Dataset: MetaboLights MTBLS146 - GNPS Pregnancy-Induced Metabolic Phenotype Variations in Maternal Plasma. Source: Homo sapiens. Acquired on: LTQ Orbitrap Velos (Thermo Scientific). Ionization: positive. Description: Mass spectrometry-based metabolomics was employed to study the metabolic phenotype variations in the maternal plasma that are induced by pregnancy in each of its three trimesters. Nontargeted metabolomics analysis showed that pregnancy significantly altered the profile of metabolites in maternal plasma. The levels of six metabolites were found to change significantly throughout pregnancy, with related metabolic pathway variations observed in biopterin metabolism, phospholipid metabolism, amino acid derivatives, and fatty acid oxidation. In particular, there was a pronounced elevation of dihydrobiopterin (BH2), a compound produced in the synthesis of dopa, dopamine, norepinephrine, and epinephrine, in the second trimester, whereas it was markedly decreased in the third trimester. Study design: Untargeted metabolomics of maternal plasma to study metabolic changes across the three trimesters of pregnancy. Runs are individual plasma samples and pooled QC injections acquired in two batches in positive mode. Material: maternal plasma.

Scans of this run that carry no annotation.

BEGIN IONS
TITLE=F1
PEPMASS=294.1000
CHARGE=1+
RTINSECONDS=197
132.108 187
133.112 87
160.110 999
161.094 703
247.160 70
248.198 110
END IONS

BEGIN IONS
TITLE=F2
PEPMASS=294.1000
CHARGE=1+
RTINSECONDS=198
132.104 196
133.090 105
160.087 999
161.076 782
247.143 58
248.147 125
END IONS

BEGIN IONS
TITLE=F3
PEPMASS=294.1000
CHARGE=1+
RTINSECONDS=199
132.076 179
133.081 84
160.024 999
161.026 645
247.102 73
248.117 92
END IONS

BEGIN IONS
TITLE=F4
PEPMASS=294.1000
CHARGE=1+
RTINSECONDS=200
132.087 175
133.121 57
160.103 999
161.070 415
247.101 72
248.171 71
END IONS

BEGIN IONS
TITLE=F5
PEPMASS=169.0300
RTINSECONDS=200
123.123 21
125.144 16
126.014 100
127.034 12
137.061 10
141.032 999
142.091 59
151.119 64
152.003 373
153.000 12
END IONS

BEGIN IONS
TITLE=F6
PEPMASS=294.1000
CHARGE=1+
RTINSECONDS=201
132.075 163
133.086 95
160.068 999
161.015 752
247.144 62
248.119 113
END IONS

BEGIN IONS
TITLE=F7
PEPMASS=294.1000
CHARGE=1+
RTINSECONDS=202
132.104 174
133.097 96
160.082 999
161.061 716
247.101 69
248.131 103
END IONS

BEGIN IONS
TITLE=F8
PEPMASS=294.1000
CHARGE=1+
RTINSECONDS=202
132.134 190
133.114 97
160.078 999
161.081 700
247.135 60
248.155 102
END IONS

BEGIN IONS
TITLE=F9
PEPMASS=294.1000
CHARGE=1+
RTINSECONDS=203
132.077 199
133.070 109
160.072 999
161.059 805
247.129 64
248.120 122
END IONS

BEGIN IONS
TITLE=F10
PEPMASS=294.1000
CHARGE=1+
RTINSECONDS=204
132.084 188
133.089 93
160.067 999
161.064 693
247.123 55
248.108 123
END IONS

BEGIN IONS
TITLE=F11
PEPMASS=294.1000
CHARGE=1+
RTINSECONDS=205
132.120 190
133.113 94
160.087 999
161.077 691
247.167 69
248.154 107
END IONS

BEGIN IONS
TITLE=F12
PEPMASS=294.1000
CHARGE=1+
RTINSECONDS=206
132.091 182
133.112 76
160.047 999
161.054 546
247.147 74
248.133 98
END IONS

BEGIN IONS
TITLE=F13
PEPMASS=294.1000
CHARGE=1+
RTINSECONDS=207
132.090 178
133.088 89
160.079 999
161.083 731
247.146 68
248.151 117
END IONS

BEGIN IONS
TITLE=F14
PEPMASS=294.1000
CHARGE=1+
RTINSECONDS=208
132.066 172
133.056 82
160.063 999
161.055 584
247.124 78
248.117 91
END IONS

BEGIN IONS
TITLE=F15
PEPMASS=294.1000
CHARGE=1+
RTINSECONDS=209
132.137 188
133.116 88
160.102 999
161.097 684
247.161 72
248.168 102
END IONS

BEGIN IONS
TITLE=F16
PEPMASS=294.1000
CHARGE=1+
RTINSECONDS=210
132.088 178
133.067 91
160.078 999
161.064 655
247.128 58
248.113 105
END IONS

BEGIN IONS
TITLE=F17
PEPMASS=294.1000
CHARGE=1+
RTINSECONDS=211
132.113 175
133.127 104
160.116 999
161.092 809
247.158 64
248.159 119
END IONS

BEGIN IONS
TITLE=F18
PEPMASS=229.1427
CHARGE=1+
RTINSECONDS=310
70.091 13
71.076 13
101.126 25
111.095 73
117.067 13
129.100 369
141.125 54
142.141 66
147.100 429
183.128 20
185.058 10
193.099 121
201.072 13
211.112 999
END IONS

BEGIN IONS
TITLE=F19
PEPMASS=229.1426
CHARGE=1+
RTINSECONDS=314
83.082 46
101.114 28
129.101 350
141.082 33
142.139 58
147.102 391
182.965 15
185.143 14
193.083 106
201.129 12
211.133 999
END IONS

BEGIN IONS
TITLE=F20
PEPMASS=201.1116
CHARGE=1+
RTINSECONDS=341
101.090 37
111.083 271
129.092 999
145.095 14
147.088 79
153.126 20
155.031 21
157.066 17
159.196 13
165.096 18
169.071 17
173.141 16
183.083 941
END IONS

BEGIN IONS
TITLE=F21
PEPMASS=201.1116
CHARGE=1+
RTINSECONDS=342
111.106 309
129.122 957
147.150 72
153.145 24
155.059 18
157.116 10
159.146 11
165.137 21
169.062 21
173.094 19
183.109 999
END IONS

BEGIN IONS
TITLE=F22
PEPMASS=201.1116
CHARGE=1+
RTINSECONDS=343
101.097 35
111.100 284
129.066 975
147.047 65
153.093 20
155.013 28
165.180 27
168.955 25
173.118 15
183.125 999
END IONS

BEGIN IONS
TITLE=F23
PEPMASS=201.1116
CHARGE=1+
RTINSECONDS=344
101.093 42
111.092 282
129.088 964
147.082 65
153.090 18
155.024 23
157.012 13
165.149 18
169.088 22
173.200 20
183.120 999
END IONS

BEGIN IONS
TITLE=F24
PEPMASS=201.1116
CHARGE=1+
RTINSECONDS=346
111.101 276
129.055 947
145.132 10
147.065 75
153.113 23
155.055 32
157.065 13
159.203 13
165.129 31
169.058 18
173.186 13
183.091 999
END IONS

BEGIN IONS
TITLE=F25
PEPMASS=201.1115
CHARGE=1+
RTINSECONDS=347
111.117 278
129.086 999
147.120 65
153.192 17
155.135 24
157.020 17
159.204 15
165.127 19
169.131 32
173.179 20
183.123 930
END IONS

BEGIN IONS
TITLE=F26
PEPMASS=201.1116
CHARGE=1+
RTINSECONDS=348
111.087 294
129.091 963
144.975 11
147.082 84
153.173 23
155.095 20
157.085 15
165.117 26
169.084 22
173.074 14
183.109 999
183.784 29
END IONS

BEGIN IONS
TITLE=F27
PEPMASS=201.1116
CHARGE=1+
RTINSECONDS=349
101.102 40
111.083 289
129.066 937
147.085 73
153.200 21
155.046 22
159.112 10
165.156 24
168.961 26
173.140 15
183.106 999
END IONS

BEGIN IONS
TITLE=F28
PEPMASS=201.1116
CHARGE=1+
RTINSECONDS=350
101.124 42
111.097 302
114.121 12
129.075 964
145.188 12
147.083 67
153.164 15
155.128 25
157.112 19
165.106 27
169.039 19
173.141 17
183.084 999
END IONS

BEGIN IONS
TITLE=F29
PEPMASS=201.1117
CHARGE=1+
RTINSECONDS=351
101.101 37
111.085 280
129.073 999
147.076 70
153.157 17
155.045 25
157.011 17
165.090 29
168.953 25
173.140 17
183.114 961
END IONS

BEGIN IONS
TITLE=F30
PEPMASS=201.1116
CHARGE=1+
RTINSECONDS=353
101.135 40
111.108 281
129.046 942
147.036 70
153.202 18
155.037 28
157.054 12
159.182 10
165.159 28
169.153 25
173.077 16
183.055 999
END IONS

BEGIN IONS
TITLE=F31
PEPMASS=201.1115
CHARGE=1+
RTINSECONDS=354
101.075 44
111.101 303
129.066 920
145.072 12
147.066 74
153.119 15
155.094 24
156.999 19
159.180 14
165.070 25
169.050 25
173.160 20
183.119 999
END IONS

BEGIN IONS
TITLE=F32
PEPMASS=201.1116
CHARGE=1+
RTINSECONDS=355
111.093 278
129.097 955
147.086 72
153.150 16
155.017 22
157.035 11
165.113 21
169.041 38
173.101 23
183.169 999
END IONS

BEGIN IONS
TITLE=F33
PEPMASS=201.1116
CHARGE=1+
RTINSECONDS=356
111.103 316
129.102 939
147.056 76
153.088 20
155.031 25
157.104 17
165.117 25
169.051 26
173.115 16
183.126 999
END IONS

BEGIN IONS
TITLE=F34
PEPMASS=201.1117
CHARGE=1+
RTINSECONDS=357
101.098 38
111.097 316
129.078 988
147.085 65
153.120 21
155.071 26
157.090 14
159.168 12
165.060 24
168.982 26
173.166 14
183.109 999
END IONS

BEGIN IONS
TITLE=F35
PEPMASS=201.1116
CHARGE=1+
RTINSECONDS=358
101.101 42
111.089 288
129.092 990
147.057 71
153.182 18
155.015 31
157.139 18
165.110 25
169.049 27
173.037 16
183.091 999
END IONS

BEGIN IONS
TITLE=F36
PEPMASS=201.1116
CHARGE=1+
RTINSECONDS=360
111.070 294
129.072 997
145.142 10
147.096 69
153.076 20
155.007 26
157.029 18
159.200 11
165.148 18
169.023 20
173.182 18
183.111 999
END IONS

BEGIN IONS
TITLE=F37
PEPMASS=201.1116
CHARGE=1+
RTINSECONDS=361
101.086 39
111.062 291
129.060 963
147.063 68
153.088 21
155.038 30
157.069 12
165.094 26
169.097 23
173.098 23
183.096 999
END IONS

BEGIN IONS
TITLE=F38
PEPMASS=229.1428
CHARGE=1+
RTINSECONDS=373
111.122 79
129.102 366
141.120 38
142.144 55
147.089 455
183.066 19
185.128 12
193.140 101
197.130 12
211.140 999
END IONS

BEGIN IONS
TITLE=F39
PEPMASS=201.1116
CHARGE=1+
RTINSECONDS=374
101.132 43
111.102 275
129.104 983
147.065 63
153.155 22
155.005 23
157.021 15
159.145 11
165.194 22
169.006 25
173.064 15
183.123 999
END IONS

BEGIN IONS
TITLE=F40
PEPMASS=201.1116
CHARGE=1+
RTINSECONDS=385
101.131 43
111.077 304
129.104 980
147.056 61
153.170 26
155.109 31
157.051 15
159.191 11
165.126 22
168.997 34
173.149 13
183.115 999
END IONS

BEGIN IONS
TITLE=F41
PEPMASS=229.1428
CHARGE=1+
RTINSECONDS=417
71.078 14
111.119 75
129.101 380
142.175 24
147.115 437
173.171 10
183.188 16
185.093 11
193.153 120
201.199 10
211.140 999
END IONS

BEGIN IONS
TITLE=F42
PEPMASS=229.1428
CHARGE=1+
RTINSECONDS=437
111.111 67
129.101 369
141.118 42
142.073 16
147.073 459
183.053 18
193.162 118
197.194 10
211.156 999
END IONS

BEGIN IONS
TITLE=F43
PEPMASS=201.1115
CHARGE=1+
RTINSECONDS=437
101.094 35
111.085 286
129.095 888
145.193 11
147.082 73
153.123 15
155.055 28
165.086 19
169.054 24
173.079 12
183.118 999
END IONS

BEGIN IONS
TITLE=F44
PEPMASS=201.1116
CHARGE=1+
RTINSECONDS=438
83.043 10
101.097 44
111.067 280
129.067 999
145.069 12
147.060 73
153.127 18
155.025 32
157.100 15
165.074 20
169.083 21
172.980 21
183.105 953
END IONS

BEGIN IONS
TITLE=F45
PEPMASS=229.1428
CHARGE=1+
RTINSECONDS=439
71.099 13
111.087 77
129.103 380
147.078 433
183.151 14
193.151 102
197.154 15
211.206 999
END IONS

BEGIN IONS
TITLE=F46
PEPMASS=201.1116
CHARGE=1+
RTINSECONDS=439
101.125 37
111.122 288
129.095 999
147.093 64
153.172 17
154.996 34
157.052 21
159.113 13
165.095 30
169.036 28
173.169 18
183.065 943
END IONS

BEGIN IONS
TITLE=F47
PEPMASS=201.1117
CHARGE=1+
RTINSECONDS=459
101.133 44
111.126 304
114.145 14
129.103 999
147.044 75
153.170 18
155.066 46
157.130 15
169.070 43
171.090 14
173.098 23
183.110 990
END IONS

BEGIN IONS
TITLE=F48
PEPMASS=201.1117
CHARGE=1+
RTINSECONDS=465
111.078 312
129.061 999
147.086 67
153.201 15
155.014 54
157.076 19
159.133 11
165.190 22
169.058 45
171.063 23
173.125 18
183.053 992
END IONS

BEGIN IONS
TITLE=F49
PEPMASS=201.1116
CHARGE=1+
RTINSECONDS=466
101.126 45
111.123 291
129.075 999
147.093 50
153.078 19
155.022 62
157.074 20
165.154 22
169.138 46
171.029 19
173.186 27
183.117 967
END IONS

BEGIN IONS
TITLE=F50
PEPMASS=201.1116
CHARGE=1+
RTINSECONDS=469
111.092 316
129.090 946
147.049 72
153.055 22
155.049 50
157.011 18
169.032 53
171.034 22
173.085 21
183.093 999
END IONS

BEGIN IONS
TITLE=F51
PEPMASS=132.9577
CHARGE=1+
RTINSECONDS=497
87.079 242
88.088 90
88.980 999
90.082 52
97.013 38
99.999 16
101.021 607
103.068 15
104.143 16
105.103 190
114.156 19
115.103 84
116.113 27
118.994 19
END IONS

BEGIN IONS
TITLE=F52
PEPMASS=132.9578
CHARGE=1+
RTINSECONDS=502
87.093 242
88.041 103
88.984 999
90.083 33
91.080 30
97.059 46
101.027 562
105.067 172
115.115 59
116.159 10
119.060 13
END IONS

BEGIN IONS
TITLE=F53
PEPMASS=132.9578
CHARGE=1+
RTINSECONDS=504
73.089 24
86.098 243
87.105 238
88.049 100
88.993 999
90.059 44
91.077 47
97.038 35
101.031 516
105.089 175
115.044 93
116.074 13
119.041 16
END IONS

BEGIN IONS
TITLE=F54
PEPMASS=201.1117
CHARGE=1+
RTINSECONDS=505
101.105 37
111.087 258
129.070 999
135.149 11
145.181 18
147.138 73
153.147 21
155.055 249
157.103 40
159.005 10
165.180 29
169.020 55
170.995 74
172.028 13
173.138 33
183.147 981
END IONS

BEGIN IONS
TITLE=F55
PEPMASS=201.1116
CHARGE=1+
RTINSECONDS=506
101.026 39
111.060 285
129.032 910
137.135 12
145.148 11
147.060 73
153.061 17
155.023 242
156.013 10
157.008 25
165.191 17
169.022 55
170.957 77
171.959 18
173.180 35
183.067 999
184.145 11
END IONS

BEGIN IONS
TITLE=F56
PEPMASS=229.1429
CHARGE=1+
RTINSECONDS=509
101.113 38
111.084 77
129.103 393
145.059 58
147.069 469
157.069 20
159.129 18
171.160 21
173.159 24
183.045 28
185.088 84
187.122 18
193.134 118
197.164 42
199.078 115
201.057 29
211.125 999
217.023 14
END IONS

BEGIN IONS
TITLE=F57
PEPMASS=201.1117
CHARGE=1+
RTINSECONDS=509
111.101 286
129.084 948
147.089 70
153.112 21
155.075 219
157.041 28
165.111 19
169.053 55
171.035 64
172.029 15
173.134 29
183.144 999
END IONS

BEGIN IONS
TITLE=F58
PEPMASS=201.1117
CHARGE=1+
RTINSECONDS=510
101.079 37
111.086 297
114.098 10
129.057 908
147.087 63
153.071 18
155.016 204
157.036 18
165.075 26
168.966 49
170.985 65
172.063 18
173.063 47
183.096 999
END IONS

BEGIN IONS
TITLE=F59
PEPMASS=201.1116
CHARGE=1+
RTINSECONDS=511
111.071 272
129.053 906
147.059 71
153.127 17
155.008 235
156.980 27
165.051 19
169.010 66
170.961 90
172.065 36
173.035 35
183.063 999
186.046 10
END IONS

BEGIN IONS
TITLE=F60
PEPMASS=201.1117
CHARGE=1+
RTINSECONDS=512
101.081 43
111.080 282
114.092 10
129.065 999
145.138 14
147.028 65
153.051 22
155.022 204
157.051 26
165.092 33
168.972 58
170.941 84
173.065 30
183.106 964
END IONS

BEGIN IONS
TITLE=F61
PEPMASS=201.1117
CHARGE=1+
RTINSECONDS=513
111.072 286
129.066 888
137.183 11
147.024 60
153.133 20
155.026 227
157.000 25
159.090 12
165.155 24
169.017 60
170.962 79
171.953 19
173.117 37
183.078 999
184.041 12
END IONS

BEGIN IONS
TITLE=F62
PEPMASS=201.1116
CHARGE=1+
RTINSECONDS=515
101.134 35
111.081 280
129.090 911
143.087 11
145.185 16
147.081 68
153.109 17
155.057 234
156.152 11
157.074 32
159.167 12
165.212 20
169.051 58
171.020 79
172.030 17
173.104 38
183.114 999
184.111 14
END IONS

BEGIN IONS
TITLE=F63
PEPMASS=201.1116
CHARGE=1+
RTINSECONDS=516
101.092 26
111.097 263
129.090 919
145.076 11
147.102 69
153.113 16
155.047 224
157.014 31
165.156 25
169.004 52
171.019 83
172.057 16
173.106 36
183.086 999
184.072 18
186.188 12
END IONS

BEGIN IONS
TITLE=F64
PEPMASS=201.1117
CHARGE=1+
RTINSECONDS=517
111.089 300
129.096 915
145.160 17
147.111 67
153.109 19
155.055 194
157.061 24
165.139 18
169.075 48
171.026 72
172.004 18
173.117 30
183.100 999
END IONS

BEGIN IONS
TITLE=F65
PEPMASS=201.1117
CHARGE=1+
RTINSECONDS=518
101.115 43
111.090 300
116.938 14
129.067 952
147.075 66
153.087 18
155.040 195
157.140 24
159.131 13
165.105 22
169.044 60
170.975 76
172.125 12
173.108 30
183.110 999
END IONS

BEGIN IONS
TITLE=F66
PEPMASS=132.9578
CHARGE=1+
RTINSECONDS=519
86.114 333
87.102 319
88.041 100
88.988 999
90.104 38
100.077 16
101.064 577
103.057 15
103.995 11
105.108 194
115.066 50
116.152 15
END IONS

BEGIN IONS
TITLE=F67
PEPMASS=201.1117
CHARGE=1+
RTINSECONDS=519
101.136 46
111.059 281
129.042 907
147.064 50
153.053 23
155.046 195
157.017 30
159.204 10
165.102 19
168.994 67
171.012 70
172.086 20
173.061 31
183.106 999
184.004 13
186.077 15
END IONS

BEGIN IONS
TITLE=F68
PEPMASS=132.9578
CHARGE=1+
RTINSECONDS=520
86.112 378
87.084 336
88.976 999
90.104 46
97.069 32
100.997 579
103.102 16
105.066 246
114.136 16
115.107 72
END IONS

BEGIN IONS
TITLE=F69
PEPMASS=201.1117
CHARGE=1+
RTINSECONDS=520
101.119 53
111.073 304
129.059 987
141.131 10
145.072 15
147.047 88
153.105 21
155.031 152
156.991 28
165.037 25
169.002 55
170.976 72
172.113 11
173.046 38
183.093 999
184.005 10
186.141 15
END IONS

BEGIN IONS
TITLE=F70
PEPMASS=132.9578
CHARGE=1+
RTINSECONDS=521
58.024 11
73.011 11
87.045 286
88.051 107
88.979 999
90.093 47
91.128 34
101.033 644
102.089 14
105.074 225
114.146 14
115.053 51
116.091 15
119.096 22
END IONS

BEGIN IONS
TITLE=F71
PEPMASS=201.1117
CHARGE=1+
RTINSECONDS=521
101.079 37
111.062 254
129.052 908
147.051 57
153.086 18
155.001 156
156.084 10
157.016 24
159.062 15
165.060 29
169.022 56
170.986 61
172.092 12
173.123 39
183.067 999
186.040 14
END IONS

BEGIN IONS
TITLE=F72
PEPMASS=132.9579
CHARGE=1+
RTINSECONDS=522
73.043 17
87.117 288
88.075 98
88.990 999
90.112 45
91.117 30
97.092 38
101.062 620
103.138 18
105.126 216
115.106 78
119.114 11
END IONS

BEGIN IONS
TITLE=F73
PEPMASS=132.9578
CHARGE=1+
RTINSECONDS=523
73.102 23
86.107 360
87.090 311
88.034 68
88.962 999
90.022 49
91.039 29
97.099 23
101.018 720
103.066 16
105.061 235
115.079 49
116.152 17
119.003 10
END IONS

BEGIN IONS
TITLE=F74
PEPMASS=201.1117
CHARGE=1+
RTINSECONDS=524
111.059 288
129.046 971
145.104 15
147.023 64
153.055 17
155.036 132
156.998 20
159.119 10
165.090 36
168.992 82
170.936 64
173.005 31
183.088 999
185.964 29
END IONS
